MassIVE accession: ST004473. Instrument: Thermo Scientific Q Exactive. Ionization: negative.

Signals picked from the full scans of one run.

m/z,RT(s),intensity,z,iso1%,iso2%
105.989,778,1.9e6,-,-,-
236.988,778,1.3e6,1,6,10
235.992,778,3.6e5,-,-,-
303.036,778,2.7e5,-,-,-
239.998,778,2.2e5,-,-,-
305.045,778,5.4e5,-,-,-
260.058,779,4.7e5,-,-,-
314.966,779,2.4e5,-,-,-
426.026,779,2.1e5,-,-,-
404.044,779,2.0e6,1,12,10
302.534,779,1.2e6,1,8,-
225.004,779,7.0e5,-,-,-
337.035,779,2.2e5,-,-,-
628.057,779,2.7e5,1,24,-
118.942,780,7.1e5,-,-,-
612.095,780,3.5e5,1,21,-
140.963,780,2.5e5,-,-,-
402.029,780,1.2e6,1,10,7
216.909,780,7.8e5,-,-,-
174.937,780,6.7e5,-,-,-
178.963,780,5.5e5,-,-,-
97.959,780,5.4e5,-,-,-
293.019,780,4.2e5,-,-,-
196.885,780,4.0e5,-,-,-
252.915,780,3.8e5,-,-,-
241.994,780,3.0e5,-,-,-
196.923,780,3.0e5,-,-,-
88.988,780,8.4e5,-,-,-
160.062,780,6.9e5,-,-,-
103.040,780,3.5e5,-,-,-
144.078,782,1.0e6,-,-,-
96.990,782,7.5e5,-,-,-
535.037,782,3.2e5,-,-,-
209.009,782,2.2e5,-,-,-
136.892,784,1.9e6,-,-,-
189.041,784,8.8e5,1,9,-
135.895,784,7.4e5,-,-,-
98.967,784,3.8e5,-,-,-
85.029,784,3.5e5,-,-,-
132.900,784,2.8e5,-,-,-
163.025,784,2.8e5,-,-,-
353.078,784,2.5e5,-,-,-
289.068,784,2.2e5,-,-,-
137.892,784,2.1e5,-,-,-
127.051,786,1.0e6,-,-,-
132.868,786,8.7e5,-,-,-
129.019,786,8.4e5,1,10,-
227.065,786,6.0e5,-,-,-
272.089,786,5.1e5,1,11,-
134.865,786,4.3e5,-,-,-
176.019,786,3.2e5,-,-,-
299.025,786,3.2e5,-,-,-
167.044,786,2.8e5,-,-,-
165.019,786,2.6e5,-,-,-
111.009,786,2.2e5,-,-,-
566.123,786,2.1e5,-,-,-
166.015,787,1.4e6,-,-,-
613.141,787,1.4e6,1,22,-
179.038,787,8.5e5,-,-,-
87.009,787,7.5e5,-,-,-
568.058,787,7.1e5,1,30,-
122.025,787,6.5e5,-,-,-
244.113,787,3.8e5,-,-,-
157.014,787,3.6e5,-,-,-
189.052,787,3.2e5,-,-,-
115.921,787,3.0e5,-,-,-
156.028,787,2.9e5,-,-,-
145.117,787,2.8e5,-,-,-
570.065,789,3.4e5,-,-,-
587.030,789,2.9e5,-,-,-
354.062,790,1.1e6,1,10,-
252.486,790,3.8e5,-,-,-
505.979,790,2.8e5,-,-,-
247.971,790,2.4e5,1,19,-
99.926,790,2.3e5,-,-,-
447.091,790,2.0e5,-,-,-
146.966,792,7.6e5,-,-,-
378.098,792,3.7e5,-,-,-
135.040,792,3.6e5,-,-,-
131.046,792,2.9e5,-,-,-
141.070,792,2.4e5,-,-,-
104.069,792,2.3e5,-,-,-
343.092,792,2.1e5,-,-,-
194.906,794,1.1e6,-,-,-
186.038,794,5.6e5,-,-,-
248.072,794,3.4e5,-,-,-
236.953,794,2.9e5,-,-,-
610.114,794,2.8e5,1,22,-
201.026,796,5.4e5,-,-,-
338.067,797,9.7e5,1,10,-
235.954,797,2.7e5,-,-,-
78.959,799,5.5e5,-,-,-
579.027,801,1.8e6,1,16,6
174.016,801,1.7e6,-,-,-
323.029,801,9.9e5,1,9,-
171.006,801,8.9e5,1,8,18
333.060,801,8.3e5,1,11,-
289.010,801,5.4e5,2,19,-
296.052,801,5.4e5,-,-,-
585.048,801,5.2e5,-,-,-
300.049,801,4.0e5,1,10,-
213.949,801,2.4e5,-,-,-
292.020,801,2.1e5,-,-,-
535.085,802,6.5e5,2,36,-
205.035,802,5.3e5,-,-,-
169.985,802,3.9e5,-,-,-
131.083,804,1.7e6,1,5,-
110.985,804,1.5e6,-,-,-
540.053,804,5.4e5,1,21,-
132.982,804,3.2e5,-,-,-
92.975,804,2.8e5,-,-,-
237.084,804,2.5e5,-,-,-
141.071,804,2.4e5,-,-,-
242.080,806,1.8e6,1,6,-
174.992,806,8.6e5,1,5,-
318.096,806,4.0e5,-,-,-
140.965,806,2.2e5,-,-,-
445.053,809,1.5e6,1,15,-
275.125,809,6.8e5,1,13,-
117.929,809,2.8e5,-,-,-
402.995,809,2.7e5,-,-,-
187.109,809,2.4e5,-,-,-
639.105,811,1.8e6,2,46,-
671.058,811,1.7e6,1,23,22
640.104,811,1.2e6,2,44,-
273.002,811,1.0e6,1,7,-
158.939,811,7.7e5,-,-,-
335.025,811,7.3e5,2,23,-
689.047,811,6.8e5,1,28,48
633.128,811,6.6e5,1,32,-
668.564,811,6.1e5,1,45,-
667.566,811,4.9e5,-,-,-
306.068,811,4.4e5,2,20,-
344.020,811,2.9e5,2,25,-
481.001,813,9.5e5,1,17,40
742.069,813,8.4e5,1,26,6
541.022,813,4.8e5,1,22,54
259.023,814,4.5e5,-,-,-
362.051,814,2.3e5,-,-,-
265.043,816,7.5e5,-,-,-
466.107,816,3.7e5,1,19,-
140.963,816,2.1e5,-,-,-
239.017,818,9.6e5,1,6,10
194.030,820,1.3e6,1,10,-
111.009,820,6.3e5,1,9,-
96.999,823,1.3e6,-,-,-
277.033,823,6.9e5,-,-,-
197.895,823,5.4e5,-,-,-
482.961,823,3.8e5,-,-,-
603.966,823,2.8e5,-,-,-
78.981,823,2.0e5,-,-,-
194.937,825,1.0e6,-,-,-
78.937,825,3.8e5,-,-,-
187.996,825,3.7e5,-,-,-
194.901,825,2.7e5,-,-,-
96.933,827,6.8e5,-,-,-
126.905,827,5.6e5,-,-,-
88.988,827,2.8e5,-,-,-
97.974,827,2.4e5,-,-,-
178.884,827,2.3e5,-,-,-
184.986,827,2.1e5,-,-,-
156.991,828,1.5e6,1,4,-
413.171,828,1.2e6,-,-,-
353.150,828,1.0e6,-,-,-
451.127,828,9.8e5,-,-,-
390.901,828,9.5e5,-,-,-
412.883,828,6.7e5,-,-,-
158.925,828,4.8e5,-,-,-
159.965,828,4.8e5,-,-,-
198.918,828,4.4e5,-,-,-
254.959,828,3.2e5,-,-,-
134.943,828,2.6e5,-,-,-
512.823,828,2.5e5,-,-,-
488.877,828,2.4e5,-,-,-
549.103,828,2.4e5,-,-,-
86.000,830,1.9e6,-,-,-
74.025,830,1.1e6,-,-,-
314.906,830,1.0e6,-,-,-
132.946,830,7.3e5,-,-,-
80.963,830,2.2e5,-,-,-
97.006,832,6.9e5,-,-,-
334.880,832,3.0e5,-,-,-
510.859,832,2.6e5,-,-,-
97.000,834,2.0e6,-,-,-
112.986,834,6.4e5,-,-,-
78.982,834,3.4e5,-,-,-
198.983,834,2.8e5,-,-,-
195.034,834,2.2e5,-,-,-
96.933,835,5.6e5,-,-,-
98.967,837,2.2e5,-,-,-
74.025,839,9.3e5,1,3,-
211.001,841,3.7e5,-,-,-
106.041,841,2.8e5,-,-,-
237.989,842,3.2e5,-,-,-
96.932,842,2.1e5,-,-,-
423.030,844,2.7e5,-,-,-
76.970,844,2.4e5,-,-,-
346.987,844,2.4e5,-,-,-
96.939,851,1.1e6,-,-,-
74.025,853,7.9e5,-,-,-
